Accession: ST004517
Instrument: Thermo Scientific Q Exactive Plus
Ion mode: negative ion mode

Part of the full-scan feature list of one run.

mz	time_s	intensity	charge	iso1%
112.040	76	4.3e5	-	-
88.041	76	4.2e5	-	-
255.054	76	4.0e5	-	-
275.088	76	4.0e5	-	-
294.084	76	4.0e5	-	-
237.062	76	3.9e5	-	-
185.093	76	3.9e5	-	-
132.067	76	3.9e5	-	-
116.072	76	3.9e5	-	-
185.057	76	3.8e5	-	-
503.162	76	3.7e5	-	-
145.062	76	3.7e5	-	-
281.088	76	3.7e5	-	-
257.114	76	3.6e5	-	-
93.046	76	3.6e5	-	-
542.173	76	3.5e5	-	-
288.120	76	3.5e5	-	-
231.099	76	3.5e5	-	-
332.110	76	3.4e5	-	-
189.052	76	3.3e5	-	-
363.141	76	3.3e5	-	-
192.034	76	3.2e5	-	-
114.020	76	3.2e5	-	-
385.135	76	3.2e5	-	-
114.056	76	3.1e5	-	-
300.084	76	3.1e5	-	-
309.083	76	3.1e5	-	-
221.067	76	3.1e5	-	-
378.104	76	3.1e5	-	-
201.088	76	3.0e5	-	-
94.030	76	3.0e5	-	-
252.063	76	3.0e5	-	-
219.051	76	2.9e5	-	-
301.104	76	2.9e5	-	-
187.036	76	2.9e5	-	-
201.052	76	2.9e5	-	-
188.093	76	2.8e5	-	-
323.098	76	2.8e5	-	-
280.050	76	2.8e5	-	-
242.078	76	2.8e5	-	-
